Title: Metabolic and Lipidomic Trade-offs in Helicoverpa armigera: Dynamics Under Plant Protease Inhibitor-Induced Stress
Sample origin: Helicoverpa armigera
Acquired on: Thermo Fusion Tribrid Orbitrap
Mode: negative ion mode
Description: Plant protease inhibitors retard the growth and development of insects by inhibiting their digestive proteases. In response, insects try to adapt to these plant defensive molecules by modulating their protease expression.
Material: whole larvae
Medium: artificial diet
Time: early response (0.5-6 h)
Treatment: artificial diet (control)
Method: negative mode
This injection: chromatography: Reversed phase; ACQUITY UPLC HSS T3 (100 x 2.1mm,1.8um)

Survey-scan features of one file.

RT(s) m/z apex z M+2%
585 846.5857 4.4e4 1 20
585 916.5321 3.2e4 1 -
585 709.4279 2.5e4 1 -
585 743.5332 2.1e4 - -
585 621.5099 2.1e4 - -
585 614.5001 2.0e4 - -
585 299.0986 1.5e4 - -
585 760.5129 1.5e4 1 -
585 701.4991 1.3e4 - -
585 793.4925 1.1e4 - -
585 670.4893 1.0e4 - -
585 788.5013 9.2e3 - -
585 593.4422 8.5e3 - -
587 699.4689 7.1e4 1 12
587 862.4384 6.2e4 1 32
587 1076.4290 6.0e4 1 -
587 930.4262 4.6e4 1 34
587 1144.4164 3.1e4 1 -
587 998.4130 2.7e4 - -
587 767.4572 2.6e4 1 -
587 1066.4000 2.0e4 - -
587 934.4379 1.9e4 - -
587 673.5273 1.9e4 - -
587 567.3724 1.5e4 - -
587 1134.3869 1.5e4 - -
587 821.4720 1.4e4 - -
587 345.1040 9.1e3 - -
589 641.4400 4.6e4 1 -
589 526.4473 2.7e4 1 -
589 609.4287 2.1e4 1 -
589 820.4545 1.4e4 - -
589 866.4513 1.4e4 - -
589 888.4417 1.1e4 - -
589 799.4894 8.5e3 - -
591 699.5426 5.0e4 1 -
591 736.5246 2.6e4 1 -
591 669.4953 1.6e4 - -
592 597.5106 9.7e3 - -
594 824.5907 4.1e4 1 -
594 643.4832 2.8e4 1 -
594 841.5368 1.7e4 1 38
594 764.5221 1.4e4 - -
594 892.4802 8.4e3 - -
596 637.5163 7.3e4 1 -
596 620.4607 5.1e4 1 -
596 716.5275 2.3e4 1 -
596 568.4575 2.0e4 - -
596 206.1359 1.5e4 - -
596 597.4994 1.5e4 - -
596 732.5206 1.3e4 1 -
598 725.5573 1.6e4 1 -
598 824.6049 1.4e4 - -
598 253.1444 1.3e4 - -
598 1022.4893 1.3e4 - -
598 944.5501 1.2e4 1 -
598 341.1455 9.9e3 - -
600 882.5033 6.0e4 1 32
600 908.5064 1.4e4 - -
600 777.4931 1.2e4 - -
600 954.5022 1.0e4 - -
600 976.4929 1.0e4 1 -
601 1096.4942 7.6e4 1 18
601 855.5090 6.4e4 1 -
601 653.5002 5.1e4 1 -
601 950.4908 4.3e4 1 35
601 1018.4785 2.6e4 1 33
601 660.4614 2.4e4 - -
601 797.5342 2.1e4 - -
601 777.4694 1.9e4 - -
601 709.5058 1.9e4 - -
601 903.5125 1.7e4 - -
601 1086.4660 1.4e4 1 42
601 661.4933 1.3e4 - -
601 1154.4537 1.3e4 - -
601 845.4797 8.7e3 - -
603 1164.4817 4.2e4 1 21
603 669.4507 3.2e4 1 -
603 763.4535 2.9e4 1 -
603 431.3530 2.3e4 - -
603 1189.7562 1.8e4 - -
603 741.4811 1.8e4 1 -
603 477.3586 1.5e4 - -
603 1037.4807 1.5e4 1 -
603 991.4836 1.3e4 - -
603 1059.4721 1.1e4 - -
603 755.4875 1.0e4 - -
603 809.4678 9.9e3 - -
603 652.4561 8.9e3 - -
603 834.4509 8.8e3 - -
603 643.4707 8.5e3 - -
605 951.5218 3.0e4 1 -
605 820.5721 2.9e4 1 -
605 1190.7595 2.2e4 1 -
605 766.4645 2.0e4 - -
605 985.6110 1.1e4 - -
605 1105.4686 1.0e4 - -
607 724.4924 7.4e4 1 12
607 949.4647 4.2e4 1 -
607 969.4936 3.8e4 1 -
607 846.5870 3.6e4 - -
607 675.5320 3.4e4 1 -
607 687.4440 3.0e4 1 -
607 749.5448 2.6e4 1 -
607 1017.4526 2.2e4 - -
607 535.4370 1.5e4 - -
607 831.4407 1.1e4 - -
607 588.4483 1.1e4 - -
608 881.4776 6.6e4 1 15
608 829.5324 5.6e4 1 -
608 633.4985 4.9e4 1 -
608 754.4643 4.6e4 1 -
608 341.1087 2.7e4 - -
608 889.5297 2.6e4 1 -
608 811.5137 2.5e4 1 -
608 669.4864 2.3e4 - -
608 822.4523 2.1e4 - -
608 597.3828 1.9e4 - -
608 670.4902 1.8e4 - -
608 900.5608 1.5e4 1 -
608 803.4618 1.4e4 - -
608 871.4485 9.9e3 - -
608 295.1824 8.8e3 - -
608 539.4682 8.7e3 - -
610 713.4592 8.7e4 1 9
610 995.5091 7.8e4 1 20
610 1063.4965 4.9e4 1 20
610 742.5402 4.5e4 1 15
610 885.5438 3.8e4 - -
610 1131.4842 3.2e4 1 -
610 897.5197 2.9e4 1 -
610 742.5029 2.7e4 1 -
610 667.4712 2.6e4 1 -
610 757.5368 2.2e4 - -
610 635.4422 2.0e4 1 -
610 917.4930 1.8e4 1 -
610 792.4798 1.7e4 - -
610 694.4902 1.6e4 1 -
610 826.4876 1.5e4 - -
610 437.3247 1.4e4 - -
610 641.4558 1.4e4 - -
610 703.4303 1.4e4 - -
610 965.5078 1.2e4 - -
610 711.4873 1.2e4 - -
610 528.4635 1.2e4 - -
610 1199.4717 1.1e4 - -
610 985.4801 1.1e4 - -
610 696.5052 8.4e3 - -
612 756.5188 6.7e4 1 -
612 387.1143 6.2e4 - -
612 781.4466 4.8e4 1 -
612 839.5056 2.8e4 1 -
612 880.5323 2.8e4 1 -
612 844.5360 2.8e4 - -
612 849.4344 2.6e4 1 -
612 791.4769 1.7e4 - -
612 751.5151 1.4e4 - -
612 948.5203 1.3e4 - -
612 750.5093 1.3e4 - -
612 723.4962 1.3e4 - -
612 890.4387 1.1e4 - -
612 377.0854 8.6e3 - -
614 852.5016 5.3e4 1 -
614 854.5177 3.0e4 - -
614 922.5043 1.2e4 - -
614 894.5147 1.0e4 - -
616 910.5040 8.5e4 1 -
616 384.9352 8.2e4 - -
616 452.9227 7.1e4 1 -
616 520.9103 5.2e4 - -
616 978.4910 5.0e4 1 -
616 720.4984 4.3e4 1 -
616 768.5191 3.8e4 1 -
616 588.8977 3.3e4 - -
616 525.4529 2.4e4 - -
616 645.4532 2.2e4 1 -
616 1046.4785 2.0e4 1 -
616 764.5000 2.0e4 - -
616 442.8939 2.0e4 - -
616 840.5395 1.9e4 - -
616 306.9191 1.8e4 - -
616 374.9065 1.6e4 - -
616 755.4310 1.6e4 - -
616 832.4874 1.6e4 - -
616 597.4745 1.6e4 - -
616 987.7140 1.5e4 1 -
616 656.8854 1.5e4 - -
616 886.5522 1.5e4 - -
616 907.4933 1.4e4 - -
616 578.8679 1.1e4 - -
616 238.9316 1.0e4 - -
616 823.4188 9.2e3 - -
616 771.4183 9.1e3 - -
618 721.5512 8.8e4 1 -
618 614.5003 5.9e4 1 -
618 809.5212 2.0e4 - -
618 810.5286 1.9e4 - -
618 655.5160 1.6e4 - -
618 561.4525 1.3e4 - -
618 830.5916 9.8e3 - -
620 570.4742 6.3e4 1 -
620 725.4859 5.7e4 1 -
620 936.5205 5.2e4 - -
620 916.4550 4.4e4 1 -
620 1010.4582 4.4e4 - -
620 553.4669 4.2e4 - -
620 540.4637 4.2e4 1 -
620 542.4350 3.7e4 - -
620 681.5334 3.1e4 1 -
620 722.5140 3.0e4 - -
620 984.4428 2.5e4 - -
620 1078.4462 2.2e4 - -
620 770.4526 2.2e4 - -
620 582.4746 2.0e4 - -
620 395.3532 1.6e4 - -
620 787.5625 1.5e4 - -
620 731.4891 1.0e4 - -
620 985.6989 9.4e3 - -
621 640.4801 3.6e4 - -
621 801.5067 2.7e4 - -
621 587.4450 2.3e4 - -
621 757.5021 9.0e3 - -
623 822.4716 2.6e4 - -
623 868.4679 1.8e4 - -
623 566.4888 1.5e4 - -
623 877.5801 1.3e4 - -
623 289.1294 1.0e4 - -
625 850.5612 8.3e4 1 10
625 712.4588 6.0e4 - -
625 732.5876 1.4e4 - -
625 876.5779 1.4e4 - -
629 744.5087 1.4e4 - -
629 688.5131 1.3e4 - -
629 720.5002 8.8e3 - -
630 206.6412 8.6e4 - -
630 826.4952 7.9e4 1 20
630 206.8899 3.6e4 - -
630 565.4849 3.4e4 - -
630 206.6440 3.3e4 - -
630 767.5462 2.5e4 - -
630 870.5897 1.5e4 - -
630 715.5661 1.2e4 - -
630 826.3204 1.2e4 3 -
630 613.4068 1.1e4 - -
632 206.7675 4.8e4 - -
632 685.4839 3.7e4 1 -
632 819.5577 3.3e4 - -
632 856.5725 1.3e4 - -
634 595.4593 8.2e4 1 -
634 833.6736 2.8e4 - -
634 206.8930 1.7e4 - -
634 768.4840 8.5e3 - -
635 711.4995 6.7e4 - -
635 206.7666 4.4e4 - -
635 760.5614 3.4e4 1 -
635 910.5226 3.1e4 1 -
635 845.5550 2.4e4 - -
635 597.4763 2.2e4 1 -
635 765.5681 2.0e4 - -
635 833.6487 1.7e4 - -
635 559.4738 1.5e4 1 -
635 207.1401 1.2e4 - -
635 742.5463 1.2e4 - -
635 735.5268 1.1e4 - -
637 775.5629 8.5e4 1 -
637 623.4915 6.4e4 1 9
637 940.5372 1.2e4 1 -
637 791.5201 8.9e3 - -
637 759.5040 8.7e3 - -
639 772.5590 5.3e4 1 -
639 826.6381 4.5e4 - -
639 799.5522 2.8e4 - -
639 647.5153 1.9e4 1 -
639 598.5070 1.9e4 - -
639 772.5141 1.8e4 1 -
639 721.5021 1.8e4 - -
639 542.4802 8.7e3 - -
641 813.5417 6.2e4 1 14
641 843.5490 4.1e4 1 -
641 820.5398 1.9e4 - -
641 662.4784 1.4e4 - -
641 1173.7629 1.0e4 1 -
641 873.5500 8.5e3 - -
642 956.5181 2.2e4 1 -
642 1176.7795 1.7e4 - -
642 868.5727 1.1e4 - -
642 911.5679 1.1e4 1 -
642 624.5309 8.6e3 - -
644 846.5518 2.1e4 1 -
644 894.4984 1.6e4 - -
644 902.5782 1.5e4 1 -
644 677.5245 1.2e4 1 -
644 903.5245 9.7e3 - -
646 1030.5236 8.3e4 1 16
646 856.5330 6.9e4 1 15
646 760.5146 6.4e4 1 -
646 884.5193 6.3e4 1 35
646 771.5687 2.9e4 - -
646 752.5238 2.4e4 - -
646 888.5700 2.4e4 - -
646 952.5073 2.3e4 1 -
646 735.5683 2.2e4 1 -
646 936.5217 2.2e4 1 -
646 815.5081 2.1e4 1 -
646 987.7159 1.9e4 1 -
646 891.5470 1.7e4 - -
646 341.1092 1.7e4 - -
646 473.2833 1.7e4 - -
646 765.4717 1.6e4 1 -
646 989.7320 1.5e4 1 -
646 870.5387 1.3e4 - -
646 717.4719 1.2e4 - -
646 881.5279 1.1e4 - -
646 961.6989 1.1e4 1 -
646 310.1742 1.0e4 - -
646 963.7162 8.8e3 - -
648 566.4793 7.2e4 1 -
648 544.4508 6.8e4 1 28
648 689.5250 6.6e4 1 -
648 584.4903 5.3e4 1 -
648 550.4846 4.7e4 1 -
648 696.4982 4.2e4 1 -
648 794.4967 3.7e4 - -
648 647.4885 2.9e4 1 -
648 795.4879 2.8e4 - -
648 1098.5110 2.5e4 1 -
648 997.5261 2.5e4 - -
648 616.5165 2.2e4 1 -
648 451.3407 2.1e4 - -
648 659.4818 2.1e4 - -
648 623.5267 2.0e4 - -
648 942.4718 1.9e4 - -
648 1175.7762 1.8e4 - -
648 920.5667 1.2e4 - -
648 491.3602 1.2e4 - -
648 361.1635 1.1e4 - -
648 593.4905 1.1e4 - -
648 862.4857 9.8e3 - -
650 824.5481 4.3e4 - -
650 882.5494 3.3e4 - -
650 571.4695 2.1e4 1 -
650 762.5745 1.9e4 - -
650 756.4804 1.7e4 - -
650 769.5116 1.7e4 - -
650 699.4890 1.7e4 - -
650 848.4690 1.5e4 - -
650 613.4800 1.3e4 - -
650 622.5064 1.3e4 - -
650 924.5156 1.2e4 - -
650 925.5238 1.1e4 - -
651 586.4616 7.4e4 1 32
651 854.5181 5.3e4 1 -
651 887.5672 4.7e4 - -
651 849.5507 4.6e4 - -
651 872.5674 3.6e4 1 -
651 765.5784 3.3e4 1 -
651 770.5350 2.4e4 1 -
651 790.5000 2.4e4 - -
651 665.5490 2.1e4 1 -
651 753.5288 1.2e4 - -
651 377.2733 1.1e4 - -
651 585.4303 1.0e4 - -
655 605.5167 4.5e4 1 -
655 750.5268 4.2e4 1 -
655 812.5456 4.1e4 1 -
655 691.5644 3.6e4 - -
655 852.4897 3.5e4 - -
655 798.4695 3.1e4 - -
655 842.5560 1.7e4 - -
655 615.4770 1.6e4 - -
655 563.4691 1.5e4 - -
655 844.4652 1.5e4 - -
655 971.7209 1.1e4 - -
657 785.5738 7.6e4 - -
657 311.1860 3.8e4 - -
658 714.4614 6.5e4 1 -
658 784.5520 5.8e4 1 -
660 737.5413 3.7e4 - -
660 734.5815 3.7e4 - -
660 875.5677 3.6e4 1 -
660 798.4861 2.7e4 - -
660 749.5329 2.6e4 - -
660 774.5731 2.4e4 - -
660 944.4877 2.3e4 1 -
660 720.2194 2.3e4 - -
660 708.8728 2.1e4 - -
660 854.5639 2.1e4 - -
660 883.5409 2.1e4 - -
660 692.5693 2.0e4 - -
660 870.4855 1.7e4 - -
660 777.5052 1.6e4 - -
660 800.4816 1.6e4 - -
660 810.5682 1.0e4 - -
660 461.4011 9.0e3 - -
660 553.4964 8.9e3 - -
662 824.4866 3.8e4 - -
662 844.5320 3.7e4 1 -
662 857.5637 3.5e4 1 -
662 840.5770 3.0e4 1 -
662 792.5894 1.7e4 - -
662 606.5107 1.2e4 1 -
